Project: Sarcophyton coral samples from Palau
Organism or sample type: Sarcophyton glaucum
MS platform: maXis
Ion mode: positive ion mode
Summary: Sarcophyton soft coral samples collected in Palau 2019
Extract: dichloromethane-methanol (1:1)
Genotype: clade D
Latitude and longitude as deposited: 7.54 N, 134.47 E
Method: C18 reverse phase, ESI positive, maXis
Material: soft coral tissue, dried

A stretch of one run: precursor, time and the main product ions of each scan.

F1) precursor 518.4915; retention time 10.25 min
262.238 999
263.240 211
280.250 169
250.238 121
281.253 69
133.073 33
515.350 29
94.034 26
264.246 26
233.207 22
500.481 22
121.073 21
256.251 21
353.168 19
516.382 19
79.019 18
105.038 18
145.074 17
501.496 17
153.029 16
245.214 16
111.088 16

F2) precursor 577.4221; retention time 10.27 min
577.422 999
321.172 103
322.175 25
339.182 24
323.186 17
575.413 14
340.189 5

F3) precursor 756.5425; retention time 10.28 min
756.541 999
320.138 131
696.521 112
584.391 63
644.419 60
697.525 50
753.552 41
274.131 37
302.128 32
321.142 28
645.425 27
585.397 27
754.544 24
256.118 22
472.259 22
292.147 18
754.616 14
698.524 14
532.281 13
184.053 13
228.125 12
501.318 12

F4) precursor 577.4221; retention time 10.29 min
577.422 999
321.172 130
339.183 30
322.175 26
323.185 7
340.186 6
575.466 6

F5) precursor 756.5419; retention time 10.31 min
756.540 999
753.540 173
696.521 102
320.137 86
754.548 65
584.391 58
644.415 54
697.520 51
752.542 42
274.128 36
498.311 27
585.404 23
184.052 22
499.313 20
321.142 19
302.129 18
246.135 18
256.118 17
645.418 17
472.262 17
292.140 16
698.536 14

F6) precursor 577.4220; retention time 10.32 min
577.422 999
321.172 116
575.426 74
196.075 32
339.184 26
322.177 25
323.186 20
325.204 20
299.149 15
574.444 11
340.185 9
327.222 9
463.303 8
574.496 7
135.092 7
95.053 7
123.088 6
133.072 6
173.109 6
464.295 5
109.070 5

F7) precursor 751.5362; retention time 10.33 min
751.537 999
497.307 149
749.553 124
495.294 69
498.308 55
320.137 34
748.531 31
184.051 26
313.259 25
496.293 21
696.522 17
239.216 16
274.128 16
581.463 15
499.310 15
355.180 15
614.511 14
644.422 12
584.400 12
361.269 11
686.542 10
193.098 10

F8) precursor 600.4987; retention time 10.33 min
597.453 999
598.453 818
343.213 488
281.180 286
499.371 284
531.433 251
253.179 238
283.197 236
197.113 223
121.074 215
532.442 213
299.192 198
135.089 191
581.461 188
327.220 184
583.477 172
255.201 171
342.201 170
341.200 169
133.075 161
344.218 150
539.417 142

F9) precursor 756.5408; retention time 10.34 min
756.538 999
753.548 96
644.420 69
696.519 65
320.141 46
754.542 46
697.525 42
754.607 33
584.383 25
585.383 25
685.535 21
472.264 21
471.321 20
184.052 20
752.536 19
532.289 18
753.420 18
645.419 18
302.127 16
161.109 15
274.128 15
331.176 14

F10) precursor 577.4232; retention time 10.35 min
575.427 999
577.423 563
463.299 199
321.172 117
464.303 55
351.169 49
325.205 48
323.185 31
322.173 26
339.180 24
465.308 21
196.073 18
159.094 14
574.456 13
157.073 11
523.404 10

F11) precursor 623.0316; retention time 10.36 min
623.031 999
540.003 879
621.450 301
477.984 257
558.015 251
393.963 168
367.216 147
323.188 144
475.988 135
455.984 124
620.537 104
413.970 99
541.006 98
331.942 81
415.967 71
337.167 54
563.437 48
290.917 48
333.938 47
559.023 45
353.948 45
373.955 42

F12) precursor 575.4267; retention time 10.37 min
575.427 999
463.299 220
321.172 65
464.301 61
351.170 45
573.450 34
323.187 15
352.171 13
322.174 12
339.185 12
465.308 10
572.508 8
191.008 7
573.386 6
572.457 6
145.080 5
196.075 5
137.033 5

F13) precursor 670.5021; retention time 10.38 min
670.503 999
558.375 229
559.378 82
446.247 72
667.515 43
668.525 25
560.382 19
447.246 15
334.111 12
316.109 10
560.500 10
415.242 9
428.237 9
417.301 7
416.254 7
105.041 6
161.110 6
245.175 6
355.181 6
609.486 6
542.489 6
141.029 5

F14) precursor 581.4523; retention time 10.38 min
581.454 999
579.439 960
578.428 324
325.201 268
323.187 200
327.218 127
329.231 103
326.209 92
322.176 64
324.192 56
159.091 51
321.172 47
133.075 45
282.264 40
197.112 32
295.196 31
578.657 31
328.220 29
185.115 25
579.586 25
171.089 23
161.070 23

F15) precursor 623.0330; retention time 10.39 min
623.033 999
540.004 986
367.215 370
558.015 355
477.984 329
393.960 219
475.990 188
455.981 180
415.964 160
621.454 152
331.941 120
351.952 116
413.974 116
620.525 106
541.002 105
368.221 84
363.279 81
619.525 75
323.186 72
307.190 70
353.946 69
373.957 68

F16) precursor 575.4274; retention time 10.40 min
575.427 999
463.297 236
573.448 65
464.300 57
351.166 46
323.188 41
321.172 38
572.465 22
339.185 18
573.393 18
573.515 13
317.205 11
465.305 10
513.392 9
352.175 8
473.357 8
322.173 8
514.425 7
267.156 7
247.138 7
197.058 7
324.193 7

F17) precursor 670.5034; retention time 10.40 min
670.504 999
558.377 290
667.505 152
668.531 88
559.378 79
446.244 78
417.303 67
334.116 27
560.501 25
447.253 21
355.175 19
147.092 17
563.354 16
161.108 15
560.386 15
411.264 14
542.499 14
129.977 13
335.179 13
415.236 11
147.991 11
203.159 11

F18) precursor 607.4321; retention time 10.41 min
607.433 999
351.184 206
352.187 40
605.466 20
323.188 16
353.201 14
369.194 12
177.070 12
133.077 10
217.106 10
339.177 10
147.093 9
605.549 8
296.319 8
107.053 8
605.336 8
275.145 7
317.160 7
355.211 7
163.051 7
224.074 6
279.160 6

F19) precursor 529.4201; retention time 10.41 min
529.421 999
119.057 52
527.402 45
91.022 39
275.182 37
123.015 36
195.079 35
271.149 32
153.066 28
109.039 27
269.209 27
301.200 25

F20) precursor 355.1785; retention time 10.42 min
355.177 999
353.160 127
123.055 51
213.153 51
172.067 47
243.121 43
221.060 38
217.030 36

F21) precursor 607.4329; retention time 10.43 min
607.433 999
351.184 201
352.187 59
605.458 30
353.200 27
605.513 18
145.076 18
341.200 17
604.492 17
147.093 14
251.164 13
133.074 12
325.202 12
604.458 12
177.070 11
297.174 10
173.109 10
175.053 10
161.110 9
369.194 9
355.185 8
81.036 8

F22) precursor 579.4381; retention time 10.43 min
579.439 999
577.424 182
576.431 81
323.187 66
325.202 56
321.169 28
337.172 20
327.218 19
339.183 16
324.189 15
119.058 15
355.181 11
297.198 11
465.304 9
463.299 7
576.344 7
577.306 7
163.051 7
191.052 7
255.107 7
523.405 7
277.220 6

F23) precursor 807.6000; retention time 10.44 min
807.599 999
805.583 48
184.052 32
804.629 23
527.352 19
402.297 14
196.053 12
579.440 11
456.368 9
737.586 9
528.344 9
197.057 9
497.192 8
185.064 8
311.151 7
464.186 7
745.565 7
494.199 7
573.515 7
361.260 7
528.169 7
158.942 7

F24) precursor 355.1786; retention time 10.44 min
355.178 999
353.163 85
209.060 62
295.101 54
197.058 44

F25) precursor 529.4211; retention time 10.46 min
529.420 999
429.323 32
271.150 19
283.251 18
490.451 16
169.024 15
121.073 15
527.404 14
137.105 13
527.282 13
301.201 12
123.014 11
197.056 11
217.180 11
276.257 10
513.357 9
96.047 9
202.152 9
284.252 9
377.291 9
511.420 9

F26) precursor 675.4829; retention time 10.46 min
673.541 999
675.484 512
417.302 174
563.353 61
672.514 45
418.304 25
381.342 25
564.355 22
375.242 21
645.536 17
451.225 16
147.091 13
672.604 12
565.359 12
173.108 11
163.125 11
646.542 10

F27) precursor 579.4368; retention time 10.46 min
577.421 999
579.434 305
321.171 83
339.184 77
576.411 63
325.204 59
163.052 34
323.188 29
137.107 27
95.055 23
123.091 18
326.204 17
340.186 16
81.035 15
243.126 13
187.124 12
322.175 11
93.037 11
121.037 11
262.239 11
133.074 11
327.218 11

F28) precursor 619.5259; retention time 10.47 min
619.528 999
540.005 627
363.278 475
577.418 224
558.014 211
477.982 195
393.964 161
617.506 143
339.184 138
364.280 128
475.990 116
455.986 115
331.944 90
415.970 78
367.212 76
413.968 74
578.420 61
269.921 60
616.499 56
541.008 55
351.953 53
317.199 47

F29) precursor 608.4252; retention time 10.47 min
608.430 999
605.453 261
351.182 237
606.462 218
325.202 140
355.217 91
352.188 81
417.287 75
353.199 56
159.097 52
551.443 50
327.220 39
69.034 38
323.184 35
137.035 32
341.199 30
165.069 29
355.063 29
135.094 28
549.434 28
269.208 27
546.360 27

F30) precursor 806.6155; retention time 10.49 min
806.615 999
184.052 10
803.601 10
804.610 8

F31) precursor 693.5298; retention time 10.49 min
693.530 999
411.266 46
412.270 11
651.484 7

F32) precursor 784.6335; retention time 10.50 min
276.255 999
586.555 310
277.259 212
328.310 188
259.227 188
604.566 177
587.559 170
424.372 167
766.622 111
294.268 92
605.570 75
588.573 70
767.625 70
329.314 45
425.376 42
394.361 41
406.362 39
589.578 38
366.327 36
260.231 35
574.555 30
147.092 25

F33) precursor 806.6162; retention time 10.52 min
806.616 999
803.612 11
738.568 10
184.052 10
739.577 7
803.568 6
804.561 6
804.623 6
496.325 6

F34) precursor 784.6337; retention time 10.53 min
276.255 999
586.555 343
604.561 249
259.228 235
277.256 198
294.265 177
424.374 161
587.560 151
328.313 145
588.570 131
766.627 96
767.623 82
425.378 73
329.314 71
605.568 63
295.273 60
782.588 57
781.571 55
260.232 53
394.357 51
97.071 50
574.561 50

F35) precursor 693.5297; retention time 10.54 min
693.530 999
411.267 38
691.525 18
691.471 12
560.497 11
412.268 11
690.482 10
691.582 9
691.401 9
690.547 8
353.218 7
631.474 5
438.302 5

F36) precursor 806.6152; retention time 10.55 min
806.617 999
738.570 66
803.633 47
804.612 41
803.559 33
184.052 21
739.577 21
128.119 20
158.942 18
496.328 14
804.678 14
371.181 13
614.541 13
671.362 13
740.569 13
225.180 12
97.073 12
499.345 12
641.509 12
181.063 12
226.932 12
445.265 11

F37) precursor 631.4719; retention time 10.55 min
327.218 999
560.498 831
628.474 423
328.221 295
561.500 250
629.502 226
628.547 201
627.961 127
145.077 115
629.411 87
269.171 81
107.056 68
105.039 65
375.244 64
123.014 60
562.509 59
225.026 58
421.327 57
571.501 57
345.228 51
343.001 51
147.094 48

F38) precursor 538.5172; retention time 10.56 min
264.255 999
282.266 183
265.258 180
252.253 129
536.611 64
520.508 35
283.269 30
253.257 17
256.246 16
266.263 15
521.509 11
96.050 10

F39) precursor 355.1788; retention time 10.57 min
355.179 999
209.059 81
179.083 59
123.017 53
353.162 48

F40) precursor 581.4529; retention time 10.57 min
581.454 999
579.437 942
578.427 264
325.204 213
327.220 80
323.187 75
282.264 63
579.349 54
123.090 52
267.254 52
135.090 46
326.200 43
578.651 43
171.095 38
537.463 38
529.380 36
323.245 36
164.053 35
209.058 35
199.131 34
107.055 34
579.304 33

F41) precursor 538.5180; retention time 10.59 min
264.254 999
265.257 201
282.266 145
252.253 101
536.614 33
283.268 31
253.256 26
520.506 18
256.252 16
266.261 15

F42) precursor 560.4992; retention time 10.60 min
560.498 999
557.450 171
558.454 124
430.327 32
293.201 26
147.089 24
513.417 24
123.054 23
221.096 22
329.227 22
435.336 21
227.163 21
436.349 19
542.493 17
109.075 16
110.041 16
302.279 15
303.272 15
119.058 15
557.347 14
258.216 13
303.185 13

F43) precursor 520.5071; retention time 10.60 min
264.254 999
265.256 192
282.264 135
252.254 96
517.374 42
502.501 40
518.452 33
283.271 31
109.074 27
268.286 26
123.015 25
256.250 25
253.257 24
518.341 24
295.135 20
237.091 18
384.248 18
500.478 17
353.181 16
239.088 16
263.079 15
265.109 15

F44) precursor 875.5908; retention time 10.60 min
875.590 999
872.623 579
873.628 438
815.570 101
323.102 87
812.605 61
816.586 60
305.088 54
806.612 53
104.077 50
277.094 49
324.104 42
813.610 41
362.151 38
703.438 34
343.178 34
207.981 34
379.170 33
643.415 31
871.603 29
817.570 27
760.503 27

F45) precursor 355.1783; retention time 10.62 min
355.177 999
353.158 62
93.042 54
230.115 54
123.013 52
193.062 49
163.133 47
175.091 46

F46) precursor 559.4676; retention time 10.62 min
559.469 999
557.452 405
328.223 69
430.339 49
327.219 47
556.439 22
329.219 20
175.086 19
196.079 19
133.070 19
124.023 19
431.345 18
158.944 18
461.246 15
319.222 14
101.040 14
303.180 14
176.093 13
355.195 13
390.302 13
175.125 12
300.219 12

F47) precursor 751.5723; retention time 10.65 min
751.573 999
469.310 36
748.611 13
748.563 12
749.565 12
691.509 9
749.514 9
617.504 9
163.125 7
411.267 6
709.529 6
749.631 6
747.650 6
182.058 6
748.427 6
581.440 5
705.500 5
615.496 5

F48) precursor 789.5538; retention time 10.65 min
789.552 999
786.582 201
787.595 184
279.073 68
786.055 66
729.535 63
677.426 55
297.084 43
235.079 39
678.437 33
730.538 32
674.459 27
617.406 22
731.522 19
505.269 18
353.147 17
207.082 15
785.554 13
565.296 13
619.412 13
787.049 12
128.113 11

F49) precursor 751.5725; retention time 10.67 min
751.572 999
469.308 28
749.585 9
470.311 6
709.522 6

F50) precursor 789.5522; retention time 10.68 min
789.553 999
786.589 148
729.532 119
787.590 80
297.084 76
279.073 71
730.534 50
677.424 35
617.404 34
207.083 23
678.434 23
353.150 21
235.080 19
280.081 18
618.412 18
674.464 15
189.068 12
786.052 12
261.061 11
251.078 11
731.538 11
505.276 10

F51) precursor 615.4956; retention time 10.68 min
615.495 999
613.473 86
612.474 35
289.163 34
359.217 18
357.235 15
612.528 12
363.280 10
335.244 10
181.059 10
326.244 9
290.170 8
133.074 8
362.258 8
237.102 8
555.446 7
545.450 7
559.470 7
264.154 6
328.231 6
307.147 6
158.940 6

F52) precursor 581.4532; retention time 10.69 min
581.453 999
327.218 355
579.434 271
325.203 123
328.220 97
537.463 75
579.349 65
323.185 52
282.269 46
269.174 44
579.279 43
551.439 40
123.013 33
281.284 32
578.431 30
93.038 29
121.073 29
538.463 29
107.057 29
145.075 28
578.592 28
81.036 27

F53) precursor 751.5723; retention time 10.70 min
751.572 999
469.310 26
748.632 7

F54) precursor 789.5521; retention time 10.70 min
789.552 999
279.073 156
786.589 127
729.532 113
787.594 98
297.085 91
730.537 60
677.427 52
617.406 51
235.080 25
207.082 23
280.074 18
618.408 18
298.086 18
217.067 17
353.150 17
233.065 17
251.074 16
261.062 15
678.431 15
505.269 14
731.534 12

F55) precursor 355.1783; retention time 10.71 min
355.178 999
181.061 103
353.160 53
91.021 47
137.034 47
103.047 42
216.904 40
161.072 40
109.071 38

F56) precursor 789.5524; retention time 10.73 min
789.552 999
279.073 192
786.590 160
297.085 122
729.532 98
787.592 80
617.405 63
730.532 55
677.430 45
233.063 43
353.150 31
280.076 30
235.081 27
251.077 27
261.060 27
207.083 25
678.438 21
618.404 19
731.539 17
217.067 16
298.089 16
674.462 15

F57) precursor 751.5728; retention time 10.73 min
751.573 999
748.629 30
469.309 28
749.577 21
361.263 14
685.539 13
747.644 12
581.452 11
470.309 9
667.526 8
597.456 7
363.179 6
182.055 6
433.316 6
709.517 6
389.288 5
129.027 5
615.494 5
177.067 5
219.080 5
599.450 5
690.491 5

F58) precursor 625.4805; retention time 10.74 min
625.479 999
622.027 720
623.031 204
565.459 122
540.004 113
566.462 63
477.983 56
558.015 51
623.461 46
559.468 46
393.961 35
475.992 31
84.996 29
541.006 29
311.207 28
331.942 27
413.973 23
527.408 22
567.469 18
560.485 18
415.969 18
226.932 13

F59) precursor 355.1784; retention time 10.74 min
355.178 999
353.163 69
95.054 62
353.260 60
147.091 59
209.063 56
165.030 48
161.073 43
265.126 43
295.144 43

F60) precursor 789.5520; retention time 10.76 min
789.551 999
279.072 261
297.084 167
786.592 102
729.532 100
787.588 81
233.064 62
730.535 52
617.401 52
677.422 49
280.079 45
251.077 37
261.061 31
353.148 25
678.436 20
298.088 20
618.397 19
207.083 19
235.081 17
289.129 15
505.274 15
731.535 14
